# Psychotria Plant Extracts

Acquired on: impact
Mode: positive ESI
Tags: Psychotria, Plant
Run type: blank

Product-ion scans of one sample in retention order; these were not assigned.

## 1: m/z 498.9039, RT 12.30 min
158.914 38
158.962 100
178.910 28
184.896 36
214.122 38
226.952 39
284.264 48
330.990 33
455.301 8
486.313 15
496.230 35
496.269 23
496.460 37
497.205 44
497.263 19

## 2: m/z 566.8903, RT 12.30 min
115.083 31
158.963 64
171.070 21
184.885 29
226.876 38
226.952 100
228.964 26
282.276 47
293.878 31
310.311 14
311.308 26
327.336 21
333.268 20
352.317 7
433.398 20
447.129 17
460.326 26
529.059 21
532.365 69
532.755 9
532.864 71
533.136 11
550.291 4
564.357 15
565.165 22

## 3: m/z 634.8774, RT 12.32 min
111.089 17
158.966 32
177.991 19
184.896 12
185.894 14
210.988 15
226.949 100
227.957 13
228.995 9
235.089 13
244.143 15
253.882 11
255.235 15
329.247 17
354.312 12
362.916 7
430.916 16
491.352 12
492.703 10
565.133 13
590.076 2
597.239 7
598.899 16
631.102 7
632.122 8
633.168 13

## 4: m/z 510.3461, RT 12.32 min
129.985 59
143.069 47
163.111 49
172.119 47
202.929 50
205.086 43
238.952 37
259.032 44
278.147 52
319.793 38
321.126 48
331.175 34
332.811 35
333.094 60
336.813 48
369.176 19
419.238 40
437.702 33
468.338 34
508.569 37
510.344 100

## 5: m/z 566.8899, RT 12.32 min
158.963 100
161.198 21
184.894 23
192.977 21
209.053 28
217.077 20
226.953 55
227.966 25
253.147 25
282.271 21
282.298 22
310.319 14
311.308 32
319.185 18
329.226 21
344.923 21
398.840 21
532.330 32
532.365 35
532.847 29
533.366 38
564.371 25

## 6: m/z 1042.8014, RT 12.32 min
129.996 23
226.951 100
239.100 27
292.872 20
294.945 20
329.255 21
339.298 28
362.928 43
376.250 25
423.221 19
427.852 23
430.910 48
465.218 38
472.876 21
481.174 22
482.953 24
492.915 24
498.897 44
516.187 21
563.185 23
568.075 24
701.882 27
702.863 20
732.931 21
775.502 23
777.160 29
853.683 23
958.661 20

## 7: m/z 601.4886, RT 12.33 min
160.973 45
164.985 80
179.001 100
180.012 43
180.980 47
181.974 37
182.999 49
191.215 39
194.991 55
196.978 81
198.014 82
198.999 54
200.957 53
210.988 83
212.998 78
214.991 67
226.953 83
229.006 97
263.091 49
265.955 39
281.106 46
282.104 41
283.085 39
329.255 46
349.194 61
583.596 39
598.402 35
598.899 50

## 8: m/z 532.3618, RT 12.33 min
134.995 15
151.141 54
158.960 63
162.941 66
163.816 8
184.886 55
205.083 60
211.055 68
219.093 82
223.097 62
226.963 37
267.760 28
267.799 51
268.030 32
282.271 66
283.785 38
288.725 8
307.108 45
324.978 63
329.236 71
329.710 51
330.230 83
330.259 100
335.033 65
392.253 32
445.280 72
490.232 28
529.388 57

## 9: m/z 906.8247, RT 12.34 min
117.006 14
150.151 15
158.964 35
187.215 15
200.949 16
226.950 100
228.956 13
238.854 20
257.996 13
294.937 20
343.188 19
353.054 13
358.158 14
359.912 14
361.935 14
362.922 40
413.860 14
430.921 26
431.915 18
465.225 13
490.867 13
576.670 14
591.451 13
702.890 13
738.136 16
771.876 13
841.596 13
904.079 13

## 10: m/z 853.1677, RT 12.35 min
107.086 46
158.966 44
226.949 100
243.932 71
268.966 36
301.208 41
310.943 49
314.925 37
329.248 45
338.895 33
362.940 32
374.904 41
417.472 33
430.919 37
432.939 47
442.877 34
456.828 34
465.238 37
501.239 37
524.965 48
542.131 61
675.984 39
750.565 34
807.985 42
808.016 42
824.815 36
851.597 54
853.165 34

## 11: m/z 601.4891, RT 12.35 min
158.964 46
164.988 68
165.986 43
179.002 82
180.010 51
180.792 42
180.993 78
181.975 60
183.131 60
194.996 100
195.995 47
200.983 58
210.994 93
216.968 53
226.948 45
229.009 91
230.008 52
230.930 42
233.006 46
267.073 55
282.877 49
436.338 47
532.356 59
575.991 48
597.789 47
598.388 73
598.892 53
599.888 49

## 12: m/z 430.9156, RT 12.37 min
158.961 100
165.092 34
204.995 37
214.982 30
307.126 25
311.298 40
371.164 32
428.194 42
428.297 30

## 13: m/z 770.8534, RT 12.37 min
109.886 16
145.854 13
158.966 55
190.146 15
218.128 15
226.953 100
227.957 25
228.977 19
242.913 13
265.962 12
282.265 15
294.947 16
295.956 12
301.201 17
312.310 12
322.865 13
329.240 12
362.928 48
430.904 12
445.280 13
449.291 12
465.225 12
505.137 13
577.860 18
597.049 22
750.189 15
767.547 12
769.169 15

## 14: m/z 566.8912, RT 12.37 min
123.092 20
123.118 26
124.094 21
149.046 34
156.990 35
158.964 79
173.159 17
203.167 36
226.948 100
227.954 30
273.098 28
282.275 21
283.259 24
294.889 33
296.864 24
310.326 19
311.326 28
325.161 28
458.352 26
502.216 27
532.356 42
532.393 32
532.870 30
534.341 19
564.291 14
564.608 21
565.256 19
565.379 30

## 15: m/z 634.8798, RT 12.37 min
121.099 14
127.031 19
158.962 70
159.967 22
226.870 15
226.951 100
228.829 9
228.959 4
254.863 11
273.263 15
282.295 17
294.984 22
311.287 14
321.179 13
345.204 25
345.278 6
362.934 20
363.808 11
371.164 17
498.907 14
516.377 21
569.176 24
599.459 18
602.479 18
633.155 20

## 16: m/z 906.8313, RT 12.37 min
115.070 15
135.006 14
156.848 20
158.959 16
207.124 18
216.927 13
226.951 100
227.954 16
239.088 15
256.964 13
294.923 17
300.145 16
301.207 13
362.921 32
430.910 33
430.927 24
432.935 13
479.883 14
498.889 17
504.207 15
555.742 15
568.867 14
646.434 13
760.423 14
770.837 16
771.130 15
817.088 15
888.747 13

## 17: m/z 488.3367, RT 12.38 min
171.060 35
194.943 59
194.982 65
200.943 76
248.767 76
310.312 63
355.181 76
367.336 100
412.218 47
485.379 55
486.344 86
488.336 76

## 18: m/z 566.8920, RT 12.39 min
111.041 6
151.030 33
151.087 6
158.961 100
197.136 28
226.950 52
310.311 37
311.297 22
358.982 3
362.927 19
406.901 14
436.978 18
461.339 17
533.886 27

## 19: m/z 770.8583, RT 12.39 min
125.926 12
140.050 19
158.966 70
177.092 19
180.873 27
198.987 17
226.774 18
226.948 100
227.050 14
227.963 17
242.900 18
252.979 20
265.705 14
320.865 26
322.890 22
336.911 16
343.128 15
356.924 28
362.833 14
362.929 19
365.027 22
431.929 17
432.914 16
498.895 25
544.195 15
701.391 17
713.609 22
749.856 20

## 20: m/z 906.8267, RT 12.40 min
108.860 24
129.131 29
158.963 55
188.863 23
197.978 21
221.139 23
226.951 100
227.950 23
265.962 19
294.942 23
329.200 16
358.938 24
362.929 26
382.258 16
396.308 22
400.116 22
429.740 20
430.914 27
431.482 24
522.810 16
526.928 16
547.352 17
566.884 21
568.824 24
634.882 15
687.529 17
770.455 19
774.549 20

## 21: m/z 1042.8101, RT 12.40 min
158.966 14
178.187 13
200.954 14
226.951 100
227.957 16
228.953 15
242.928 16
250.084 16
268.940 20
294.938 14
302.210 13
330.925 15
362.935 29
430.910 22
431.929 19
434.821 13
434.896 19
437.157 15
468.833 14
498.900 51
502.769 14
506.193 14
586.779 15
589.549 17
626.814 14
641.489 19
714.817 18
974.631 20

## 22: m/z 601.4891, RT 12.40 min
164.990 42
166.877 46
171.021 46
177.953 58
178.999 41
180.004 54
180.976 76
181.982 44
194.993 100
196.965 46
197.005 81
197.969 60
198.011 46
198.989 76
214.976 47
226.945 85
227.954 54
228.953 41
229.002 40
230.996 48
249.068 43
265.913 51
279.097 47
281.099 49
282.124 43
362.920 41
556.953 41
598.392 55

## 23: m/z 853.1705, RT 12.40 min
135.004 63
158.968 41
174.958 48
189.047 46
195.123 45
226.949 84
227.960 49
228.959 51
244.018 45
262.907 41
311.023 46
317.909 44
319.932 48
336.919 41
362.920 41
369.193 43
375.926 49
380.905 49
391.930 58
411.947 46
430.920 43
446.902 41
655.966 45
696.020 45
807.997 61
808.242 41
810.042 50
853.180 100

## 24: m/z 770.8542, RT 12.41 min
137.128 18
158.963 46
195.106 16
196.976 13
209.243 12
216.912 12
226.949 100
227.773 11
227.951 23
268.858 14
294.936 15
300.983 14
319.227 15
328.175 19
329.251 14
330.252 13
341.100 11
343.929 12
358.870 11
362.926 33
429.265 12
524.828 22
706.809 11
735.487 12
750.171 15
750.815 17
752.053 16
757.302 21

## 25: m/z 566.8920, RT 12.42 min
140.958 16
158.967 60
200.960 25
224.881 20
226.955 100
227.951 16
235.128 22
267.128 12
282.286 17
283.268 22
289.892 19
310.299 21
327.322 15
367.171 15
499.391 11
532.352 25
533.352 16
564.380 15
564.462 19
564.614 14
564.645 17

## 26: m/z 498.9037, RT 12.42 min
120.071 12
158.024 38
158.962 100
159.957 22
159.974 26
202.900 22
204.087 25
219.169 25
226.949 21
228.955 28
232.732 6
275.181 25
493.272 28

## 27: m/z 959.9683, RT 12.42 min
129.989 22
145.950 26
158.981 24
193.052 28
216.921 29
226.947 100
228.998 42
230.938 27
242.922 29
282.957 24
301.193 27
359.017 30
362.939 23
381.810 36
404.920 24
416.860 32
420.882 27
423.937 27
434.796 32
465.215 22
498.915 23
549.491 40
709.298 25
725.445 27
771.753 26
812.808 39
840.832 22
957.857 27

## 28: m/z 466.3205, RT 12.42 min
129.989 58
171.096 14
184.877 49
194.940 58
226.951 100
239.133 45
259.112 48
265.018 47
334.250 21
347.151 58
354.307 34
395.191 52
466.320 47

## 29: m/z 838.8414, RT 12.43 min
100.982 10
116.931 15
158.963 26
218.931 10
226.903 17
226.955 100
265.956 11
268.157 14
294.933 11
298.880 10
326.890 13
355.073 14
357.270 10
362.933 38
398.252 13
415.051 12
430.913 20
430.954 10
431.917 9
434.913 9
461.840 10
465.225 10
498.889 11
498.929 10
501.917 10
770.854 10
836.914 15
837.231 9

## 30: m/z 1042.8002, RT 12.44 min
158.962 75
191.061 56
203.215 44
216.921 35
226.953 100
234.814 40
242.929 40
253.863 51
265.965 35
291.916 35
344.712 42
362.924 65
375.270 33
397.668 38
430.915 46
431.921 34
465.229 34
466.840 41
498.912 68
553.891 41
566.871 47
566.906 66
570.031 34
753.168 43
759.019 39
767.580 41
787.716 37
905.061 38

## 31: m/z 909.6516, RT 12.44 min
158.964 37
197.155 11
226.952 100
282.957 16
294.930 13
295.946 11
301.201 14
310.978 11
329.240 11
336.934 10
339.272 14
362.918 41
364.929 12
388.827 11
401.942 12
430.922 21
459.435 11
465.225 11
472.893 13
498.903 22
593.810 14
605.825 12
747.194 11
775.474 13
828.735 11
838.809 11
906.618 12
909.643 15

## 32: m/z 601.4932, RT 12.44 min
115.113 32
126.978 35
158.956 39
164.988 49
179.003 64
180.976 53
181.973 46
194.995 61
195.995 36
196.971 43
197.010 39
198.992 49
205.015 35
210.015 46
211.990 33
213.001 49
213.018 42
214.978 36
215.004 32
222.013 33
229.002 100
240.191 33
265.952 40
282.820 38
294.940 47
521.778 34
598.392 34
598.879 34

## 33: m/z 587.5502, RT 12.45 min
182.891 43
197.986 59
282.285 31
320.858 36
333.003 32
341.038 59
457.989 29
481.275 50
520.279 41
525.285 34
554.376 100
578.463 16
579.095 30
585.155 17
585.623 33
585.685 69
585.873 53
587.557 64

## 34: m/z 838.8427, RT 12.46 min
134.999 8
144.922 8
158.964 38
200.946 6
200.971 8
205.221 7
218.087 7
226.870 8
226.953 100
228.953 8
229.969 9
231.093 8
279.194 8
294.933 7
304.981 7
362.931 18
427.869 7
430.916 9
431.923 8
432.302 7
432.914 8
495.831 8
498.897 11
508.417 8
585.305 8
771.500 7
797.415 7
835.541 7

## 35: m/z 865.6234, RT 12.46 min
185.189 15
195.995 18
200.946 15
216.918 13
219.096 16
226.951 36
227.951 20
253.866 16
320.860 29
352.890 18
362.924 34
371.164 17
378.895 21
388.853 20
389.868 15
434.211 19
456.853 14
537.308 13
540.871 17
569.147 14
572.048 14
574.402 15
663.420 14
745.769 15
796.415 16
804.930 18
846.783 15
865.615 100

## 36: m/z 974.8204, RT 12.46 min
129.982 16
150.952 15
154.878 14
158.966 34
200.966 15
211.917 13
226.952 100
242.938 13
271.912 16
294.938 34
295.942 18
307.943 15
310.922 18
327.952 17
329.233 14
360.135 13
362.925 27
420.221 15
430.909 49
431.032 21
431.910 13
432.906 15
432.939 21
439.203 18
566.904 13
634.832 14
644.472 14
681.832 15

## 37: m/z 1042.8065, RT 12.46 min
158.962 28
200.959 23
218.916 17
221.912 14
226.951 100
227.957 15
263.152 14
294.940 17
331.233 19
362.919 29
362.955 14
382.114 16
388.823 17
430.905 46
436.849 18
469.933 15
532.158 14
536.879 20
563.828 15
566.117 16
566.884 40
567.885 16
591.349 18
635.881 15
700.796 19
716.643 14
777.377 17
878.842 15

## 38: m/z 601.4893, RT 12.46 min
129.987 32
158.969 39
159.102 40
164.983 43
179.003 77
179.999 72
180.979 42
181.012 38
194.992 100
196.003 38
196.973 46
197.013 88
199.010 37
199.994 38
210.989 32
211.996 32
214.965 35
226.951 33
228.995 45
234.004 35
237.914 45
255.076 36
263.097 36
267.089 32
510.856 35
598.407 38
599.352 38
601.483 38

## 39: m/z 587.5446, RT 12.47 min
135.124 51
200.957 46
226.942 100
244.971 49
310.312 41
312.834 41
317.902 46
336.926 46
342.303 28
351.217 58
352.168 68
373.945 73
382.312 69
394.298 63
417.187 58
473.352 45
496.323 46
522.237 30
545.352 17
555.344 46
573.343 34
580.173 35
584.383 73
585.175 56

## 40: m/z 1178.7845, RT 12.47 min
110.974 30
135.094 30
158.969 26
226.951 100
235.168 32
242.925 31
362.924 55
394.305 24
430.911 36
430.954 29
431.935 26
436.870 22
467.215 30
498.905 27
526.435 32
533.141 27
566.851 21
566.897 24
669.164 24
685.845 27
735.764 22
805.896 28
835.814 24
841.215 22
970.684 24
974.812 25
1040.105 25
1055.645 24

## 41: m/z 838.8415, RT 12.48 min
123.888 11
124.036 14
141.112 12
149.143 12
158.964 33
159.969 13
224.866 12
226.947 100
241.108 10
252.879 11
265.954 10
294.942 13
298.010 14
301.211 11
318.857 10
330.860 11
362.924 35
363.933 10
364.913 15
430.913 28
473.239 11
477.501 12
498.885 11
575.695 10
769.969 11
836.677 13
837.040 12
837.216 15

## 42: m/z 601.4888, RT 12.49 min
157.162 39
158.958 34
158.967 46
164.985 76
165.985 36
168.808 38
179.002 72
180.978 66
180.998 43
197.978 44
210.985 56
212.967 40
228.953 34
228.999 69
249.074 62
250.084 41
251.093 42
281.102 100
283.064 40
367.076 47
372.173 46
385.178 39
394.285 37
519.353 41
555.437 36
598.402 35
599.532 37
601.497 45

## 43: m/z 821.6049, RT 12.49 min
158.966 100
194.993 52
226.948 64
265.959 46
278.981 57
347.908 51
349.905 56
362.940 83
374.942 67
406.909 48
430.912 57
481.183 60
482.764 49
486.866 46
572.580 51
645.806 59
654.295 64
668.535 68
674.756 51
686.532 44
702.313 67
703.907 67
717.736 70
729.767 48
751.394 65
810.490 48
810.920 51
815.768 56

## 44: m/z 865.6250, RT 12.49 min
134.103 26
199.071 36
211.023 28
212.123 36
216.920 56
226.944 63
242.925 28
255.225 29
267.037 33
362.920 30
385.092 30
388.854 39
409.140 27
421.891 29
422.889 34
473.096 28
473.291 29
488.871 29
489.276 27
496.256 27
524.833 26
565.805 40
587.685 29
622.536 34
731.521 31
776.677 26
863.561 29
865.624 100

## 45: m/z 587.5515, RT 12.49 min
129.989 30
182.905 49
207.912 32
265.955 36
284.852 37
299.824 5
309.349 28
317.292 22
379.170 22
385.225 43
398.239 25
402.912 31
420.135 53
444.690 5
475.415 43
518.364 20
526.293 36
545.482 32
554.860 33
585.386 50
585.454 52
587.554 100

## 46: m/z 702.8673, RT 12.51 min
106.019 9
107.975 10
122.107 9
158.961 50
159.962 11
160.965 11
164.035 12
201.952 9
226.953 100
227.956 13
228.965 15
259.952 12
265.968 8
294.933 11
295.703 10
296.915 12
311.283 9
313.218 11
329.251 14
362.908 10
399.126 9
429.282 9
431.950 10
462.336 9
570.862 10
688.453 13
699.958 9
700.527 9

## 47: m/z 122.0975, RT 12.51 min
106.067 100
107.071 99
108.058 9
108.076 33
122.099 52

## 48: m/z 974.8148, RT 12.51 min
137.135 23
155.937 20
156.134 14
158.965 31
200.954 16
226.951 100
239.969 15
240.956 15
242.931 18
294.950 23
299.008 19
362.927 40
363.937 15
398.907 15
404.936 14
430.913 52
437.211 22
467.847 14
490.902 18
498.894 15
566.880 37
566.913 18
588.593 14
591.300 15
634.867 15
821.086 17
844.699 15
939.603 14

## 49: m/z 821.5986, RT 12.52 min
158.929 53
158.966 62
183.050 48
200.943 41
226.946 100
230.927 56
307.147 51
319.900 66
320.869 53
347.905 48
354.892 93
362.946 63
372.196 49
415.274 48
429.236 47
430.903 45
436.250 55
447.104 41
485.905 59
524.810 63
537.626 52
556.136 45
577.999 44
619.337 53
672.251 59
683.576 42
705.841 55
818.949 49

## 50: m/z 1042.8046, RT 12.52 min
129.987 17
158.960 17
226.950 100
292.317 21
294.940 18
320.862 23
362.921 68
371.152 18
388.823 22
393.302 19
429.282 22
429.859 18
430.903 51
431.898 23
432.914 25
446.885 17
456.844 22
465.231 41
472.910 23
498.899 33
531.125 17
566.881 38
567.868 21
569.451 22
634.897 38
640.995 17
709.394 23
933.755 20

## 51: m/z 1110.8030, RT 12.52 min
158.965 33
176.031 32
226.949 90
227.008 30
294.923 39
301.207 34
302.992 35
329.255 35
341.001 41
362.929 100
369.211 34
430.074 40
430.906 51
431.830 32
434.879 31
465.242 29
498.888 66
499.901 55
509.584 32
566.895 49
636.809 32
651.351 31
702.870 30
746.622 38
775.092 34
971.676 29
1007.184 40
1105.693 30
